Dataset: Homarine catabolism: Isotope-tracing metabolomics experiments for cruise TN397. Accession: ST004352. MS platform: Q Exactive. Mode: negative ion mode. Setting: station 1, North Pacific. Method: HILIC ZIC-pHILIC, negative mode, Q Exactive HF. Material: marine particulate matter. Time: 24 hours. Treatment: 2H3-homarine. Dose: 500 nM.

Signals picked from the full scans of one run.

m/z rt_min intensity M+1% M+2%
150.066 17.00 2.2e5 - -
105.045 17.00 2.2e5 - -
108.019 17.00 2.1e5 - -
133.051 17.00 2.0e5 - -
125.035 17.00 1.9e5 - -
111.019 17.00 1.6e5 - -
175.062 17.00 1.6e5 - -
118.040 17.00 1.6e5 - -
138.066 17.00 1.5e5 - -
149.046 17.00 1.5e5 - -
90.009 17.00 1.4e5 - -
171.067 17.00 1.3e5 - -
186.078 17.00 1.3e5 - -
67.029 17.00 1.2e5 - -
140.046 17.00 1.2e5 - -
157.051 17.00 1.2e5 - -
121.040 17.00 1.2e5 - -
214.081 17.00 1.2e5 - -
137.035 17.00 1.1e5 - -
152.046 17.00 9.4e4 - -
189.078 17.00 9.3e4 - -
94.029 17.00 9.1e4 - -
161.046 17.00 8.5e4 - -
94.003 17.00 8.4e4 - -
104.024 17.00 8.4e4 - -
172.062 17.00 8.1e4 - -
190.073 17.00 7.6e4 - -
138.030 17.00 7.5e4 - -
120.019 17.00 6.6e4 - -
198.078 17.00 6.6e4 - -
173.082 17.00 6.5e4 - -
134.071 17.00 6.5e4 - -
123.019 17.00 6.4e4 - -
150.030 17.00 6.2e4 - -
135.030 17.00 6.1e4 - -
187.062 17.00 6.0e4 - -
73.016 17.00 5.3e4 - -
135.067 17.00 5.3e4 - -
94.039 17.00 4.4e4 - -
193.073 17.00 4.2e4 - -
86.024 17.01 2.7e5 - -
111.055 17.01 2.4e5 - -
123.055 17.01 2.2e5 - -
131.035 17.01 2.1e5 - -
159.067 17.01 1.4e5 - -
113.035 17.01 1.2e5 - -
114.019 17.01 1.0e5 - -
96.056 17.01 8.9e4 - -
116.024 17.01 7.6e4 - -
96.008 17.01 6.9e4 - -
139.050 17.01 6.8e4 - -
144.056 17.01 6.0e4 - -
166.061 17.01 5.7e4 - -
82.960 17.03 6.0e4 - -
202.073 17.03 5.6e4 - -
135.055 17.03 5.5e4 - -
158.016 17.03 3.9e4 - -
99.925 17.05 4.9e4 - -
61.002 17.08 2.6e5 - -
117.928 17.08 1.3e5 - -
114.933 17.08 8.2e4 - -
215.009 17.08 3.9e4 - -
194.905 17.09 1.3e5 - -
61.004 17.09 5.1e4 - -
122.035 17.11 1.5e5 - -
214.080 17.11 8.0e4 - -
207.953 17.12 3.8e4 - -
256.947 17.14 4.9e4 - -
192.972 17.15 6.6e4 - -
237.124 17.15 4.1e4 - -
209.009 17.22 3.4e5 - -
67.029 17.22 7.8e4 - -
165.019 17.23 1.0e5 - -
180.957 17.25 4.2e4 - -
66.008 17.26 2.1e5 - -
65.997 17.26 1.3e5 - -
76.003 17.26 8.6e4 - -
69.008 17.26 8.0e4 - -
61.004 17.26 6.9e4 - -
134.071 17.26 4.7e4 - -
110.024 17.26 4.6e4 - -
138.030 17.26 4.2e4 - -
214.081 17.30 7.9e4 - -
94.004 17.30 6.5e4 - -
112.039 17.30 5.5e4 - -
84.027 17.30 4.9e4 - -
98.035 17.30 4.7e4 - -
97.972 17.30 4.1e4 - -
132.056 17.31 3.7e5 - -
132.983 17.31 3.5e5 - -
145.051 17.31 2.8e5 - -
136.051 17.31 2.4e5 - -
105.045 17.31 2.4e5 - -
122.035 17.31 2.3e5 - -
148.051 17.31 2.0e5 - -
120.056 17.31 1.9e5 - -
134.035 17.31 1.8e5 - -
130.040 17.31 1.6e5 - -
118.040 17.31 1.5e5 - -
187.062 17.31 6.5e4 - -
144.056 17.31 5.9e4 - -
133.040 17.31 5.0e4 - -
272.924 17.31 4.9e4 - -
164.046 17.31 4.9e4 - -
120.019 17.31 3.7e4 - -
131.035 17.33 2.0e5 - -
159.067 17.33 1.2e5 - -
121.040 17.33 1.0e5 - -
104.024 17.33 6.6e4 - -
173.046 17.33 6.3e4 - -
146.071 17.33 6.2e4 - -
202.073 17.33 4.9e4 - -
173.082 17.33 4.7e4 - -
101.023 17.34 9.6e4 - -
94.963 17.36 5.3e4 - -
194.905 17.37 1.0e5 - -
61.027 17.37 8.5e4 - -
212.236 17.37 4.0e4 - -
98.955 17.40 2.3e5 - -
136.939 17.40 2.0e5 - -
80.916 17.40 1.9e5 - -
136.891 17.40 1.8e5 - -
78.918 17.40 1.4e5 - -
215.009 17.40 5.1e4 - -
88.987 17.40 4.2e4 - -
198.078 17.44 4.1e4 - -
76.990 17.47 2.4e5 - -
117.928 17.47 1.2e5 - -
114.933 17.47 6.4e4 - -
237.124 17.48 4.7e4 - -
132.983 17.50 3.3e5 - -
72.992 17.50 5.9e4 - -
99.925 17.50 3.9e4 - -
76.987 17.51 1.6e5 - -
198.956 17.51 3.8e4 - -
120.056 17.54 2.5e5 - -
118.040 17.54 1.5e5 - -
140.045 17.54 5.9e4 - -
84.027 17.54 4.0e4 - -
92.024 17.56 3.3e5 - -
148.051 17.56 2.6e5 - -
136.051 17.56 2.5e5 - -
105.045 17.56 2.4e5 - -
122.035 17.56 2.1e5 - -
82.029 17.56 2.0e5 - -
134.035 17.56 2.0e5 - -
121.051 17.56 1.7e5 - -
130.040 17.56 1.7e5 - -
133.051 17.56 1.6e5 - -
157.051 17.56 1.5e5 - -
93.008 17.56 1.4e5 - -
150.066 17.56 1.4e5 - -
90.009 17.56 1.3e5 - -
108.019 17.56 1.1e5 - -
84.019 17.56 6.9e4 - -
172.976 17.58 9.2e4 - -
148.112 17.59 3.7e4 - -
88.039 17.59 3.7e4 - -
61.017 17.61 3.4e5 - -
61.027 17.61 8.7e4 - -
112.039 17.61 4.3e4 - -
208.950 17.62 5.6e4 - -
211.912 17.64 5.9e4 - -
143.070 17.64 4.1e4 - -
214.933 17.64 3.8e4 - -
212.236 17.65 4.6e4 - -
112.936 17.68 1.2e5 - -
61.027 17.70 8.2e4 - -
61.037 17.70 5.7e4 - -
98.955 17.72 1.4e5 - -
136.939 17.72 1.4e5 - -
134.894 17.72 1.3e5 - -
78.918 17.72 1.1e5 - -
152.917 17.72 6.9e4 - -
172.957 17.72 5.0e4 - -
194.930 17.72 3.8e4 - -
82.029 17.75 2.6e5 - -
76.987 17.75 9.1e4 - -
69.008 17.75 6.9e4 - -
149.962 17.76 4.6e4 - -
73.016 17.84 4.4e4 - -
61.043 17.84 3.9e4 - -
214.933 17.86 4.2e4 - -
143.070 17.89 3.7e4 - -
89.013 17.97 5.8e4 - -
207.953 17.97 4.3e4 - -
82.029 17.98 3.6e5 - -
120.056 17.98 3.5e5 - -
148.051 17.98 3.4e5 - -
122.035 17.98 3.2e5 - -
105.045 17.98 3.0e5 - -
66.008 17.98 3.0e5 - -
134.035 17.98 3.0e5 - -
81.045 17.98 3.0e5 - -
131.035 17.98 2.9e5 - -
110.035 17.98 2.8e5 - -
121.051 17.98 2.7e5 - -
163.062 17.98 2.6e5 - -
107.024 17.98 2.5e5 - -
90.009 17.98 2.4e5 - -
97.040 17.98 2.4e5 - -
124.051 17.98 2.4e5 - -
130.040 17.98 2.3e5 - -
93.008 17.98 2.3e5 - -
118.040 17.98 2.1e5 - -
150.066 17.98 2.0e5 - -
108.019 17.98 2.0e5 - -
133.051 17.98 2.0e5 - -
76.987 17.98 2.0e5 - -
65.997 17.98 1.9e5 - -
121.040 17.98 1.8e5 - -
147.067 17.98 1.6e5 - -
171.067 17.98 1.5e5 - -
159.067 17.98 1.4e5 - -
138.066 17.98 1.4e5 - -
149.046 17.98 1.2e5 - -
94.029 17.98 1.0e5 - -
189.078 17.98 9.8e4 - -
67.029 17.98 9.7e4 - -
119.024 17.98 9.1e4 - -
186.078 17.98 9.1e4 - -
187.062 17.98 8.3e4 - -
146.071 17.98 7.9e4 - -
161.046 17.98 7.6e4 - -
108.056 17.98 7.5e4 - -
123.019 17.98 7.1e4 - -
110.024 17.98 6.8e4 - -
140.046 17.98 6.6e4 - -
139.050 17.98 6.1e4 - -
164.046 17.98 5.9e4 - -
127.050 17.98 5.8e4 - -
112.039 17.98 4.4e4 - -
135.944 18.01 2.2e5 - -
92.049 18.04 1.4e5 - -
188.954 18.04 5.7e4 - -
61.027 18.09 8.0e4 - -
68.013 18.12 3.7e5 - -
136.051 18.12 3.3e5 - -
82.029 18.12 3.0e5 - -
145.051 18.12 2.9e5 - -
122.035 18.12 2.6e5 - -
148.051 18.12 2.4e5 - -
120.056 18.12 2.3e5 - -
110.035 18.12 2.3e5 - -
105.045 18.12 2.2e5 - -
163.062 18.12 2.0e5 - -
134.035 18.12 2.0e5 - -
121.051 18.12 1.8e5 - -
123.055 18.12 1.7e5 - -
133.051 18.12 1.6e5 - -
130.040 18.12 1.5e5 - -
150.066 18.12 1.5e5 - -
108.019 18.12 1.2e5 - -
159.067 18.12 1.1e5 - -
121.040 18.12 1.1e5 - -
147.067 18.12 1.0e5 - -
84.019 18.12 9.5e4 - -
186.078 18.12 8.4e4 - -
162.066 18.12 8.0e4 - -
152.046 18.12 7.8e4 - -
161.046 18.12 6.6e4 - -
127.050 18.12 5.0e4 - -
61.115 18.14 2.1e5 - -
118.040 18.14 1.3e5 - -
90.009 18.14 1.2e5 - -
140.965 18.15 1.2e5 - -
211.912 18.15 5.5e4 - -
214.081 18.18 9.4e4 - -
256.947 18.18 5.6e4 - -
61.002 18.20 1.7e5 - -
112.984 18.20 4.2e4 - -
150.959 18.22 5.9e4 - -
61.027 18.23 8.3e4 - -
157.011 18.23 5.5e4 - -
132.056 18.25 3.7e5 - -
122.035 18.25 2.2e5 - -
131.035 18.25 2.2e5 - -
130.040 18.25 1.9e5 - -
134.981 18.25 1.2e5 - -
116.024 18.25 8.7e4 - -
175.062 18.25 6.8e4 - -
89.013 18.25 5.1e4 - -
143.070 18.25 3.7e4 - -
133.984 18.29 1.2e5 - -
93.000 18.29 5.9e4 - -
199.170 18.31 4.0e4 - -
61.027 18.39 7.6e4 - -
90.009 18.40 1.3e5 - -
157.051 18.40 1.0e5 - -
108.056 18.40 4.6e4 - -
136.051 18.42 2.0e5 - -
130.040 18.42 1.6e5 - -
171.067 18.42 1.2e5 - -
119.024 18.42 7.0e4 - -
133.040 18.42 5.2e4 - -
173.083 18.42 4.8e4 - -
135.055 18.42 4.4e4 - -
112.039 18.42 4.3e4 - -
144.975 18.45 3.7e4 - -
61.027 18.47 7.9e4 - -
61.036 18.50 8.9e4 - -
214.080 18.51 9.6e4 - -
76.990 18.53 2.8e5 - -
215.009 18.54 4.2e4 - -
61.998 18.56 8.2e4 - -
214.933 18.57 4.1e4 - -
61.043 18.61 3.7e4 - -
103.039 18.62 4.3e4 - -
112.039 18.62 4.0e4 - -
72.992 18.67 5.9e4 - -
144.056 18.67 5.6e4 - -
180.957 18.68 3.8e4 - -
61.001 18.70 2.6e5 - -
116.034 18.70 3.9e4 - -
186.078 18.73 7.0e4 - -
160.051 18.73 4.6e4 - -
134.894 18.73 4.2e4 - -
135.030 18.73 4.1e4 - -
148.051 18.75 1.8e5 - -
131.035 18.75 1.6e5 - -
123.019 18.75 4.8e4 - -
68.013 18.76 3.9e5 - -
136.051 18.76 3.0e5 - -
81.045 18.76 2.5e5 - -
95.024 18.76 2.3e5 - -
82.029 18.76 2.2e5 - -
122.035 18.76 1.8e5 - -
108.019 18.76 1.7e5 - -
111.055 18.76 1.7e5 - -
163.062 18.76 1.4e5 - -
107.024 18.76 1.4e5 - -
121.040 18.76 1.1e5 - -
125.035 18.76 1.0e5 - -
138.066 18.76 9.1e4 - -
120.019 18.76 4.6e4 - -
110.024 18.76 4.6e4 - -
108.056 18.76 4.5e4 - -
98.035 18.76 4.2e4 - -
152.046 18.78 7.1e4 - -
140.046 18.78 5.8e4 - -
166.061 18.78 5.0e4 - -
164.046 18.78 4.4e4 - -
135.055 18.78 4.4e4 - -
146.035 18.78 4.1e4 - -
146.920 18.78 3.9e4 - -
198.078 18.78 3.9e4 - -
61.036 18.79 8.5e4 - -
78.958 18.81 1.3e5 - -
132.056 18.82 3.6e5 - -
122.035 18.82 2.9e5 - -
145.051 18.82 2.5e5 - -
110.035 18.82 2.2e5 - -
105.045 18.82 2.2e5 - -
134.035 18.82 2.1e5 - -
120.056 18.82 2.0e5 - -
93.008 18.82 2.0e5 - -
121.051 18.82 1.9e5 - -
150.066 18.82 1.7e5 - -
124.051 18.82 1.5e5 - -
133.051 18.82 1.3e5 - -
116.024 18.82 9.0e4 - -
177.078 18.82 7.9e4 - -
189.078 18.82 7.4e4 - -
139.050 18.82 7.2e4 - -
161.046 18.82 6.5e4 - -
173.046 18.82 6.1e4 - -
138.030 18.82 5.2e4 - -
110.043 18.82 4.8e4 - -
119.060 18.82 3.8e4 - -
138.931 18.84 1.7e5 - -
260.861 18.84 5.7e4 - -
61.002 18.86 1.3e5 - -
300.854 18.86 4.9e4 - -
61.027 18.87 9.6e4 - -
61.005 18.87 8.1e4 - -
61.115 18.89 1.9e5 - -
134.894 18.89 4.8e4 - -
123.019 18.89 4.7e4 - -
87.008 18.90 1.5e5 - -
61.043 18.90 3.9e4 - -
211.912 18.92 5.0e4 - -
61.017 18.95 3.7e5 - -
214.080 18.96 9.6e4 - -
143.070 19.00 4.6e4 - -
61.009 19.07 4.2e4 - -
214.081 19.09 9.2e4 - -
120.056 19.15 2.4e5 - -
130.040 19.15 1.7e5 - -
90.009 19.15 1.3e5 - -
189.077 19.15 6.5e4 - -
116.024 19.15 5.3e4 - -
81.045 19.17 1.9e5 - -
121.051 19.17 1.9e5 - -
80.916 19.17 1.7e5 - -
118.941 19.17 1.3e5 - -
78.918 19.17 1.2e5 - -
136.939 19.17 1.1e5 - -
84.019 19.17 6.6e4 - -
138.066 19.17 5.6e4 - -
92.959 19.17 4.5e4 - -
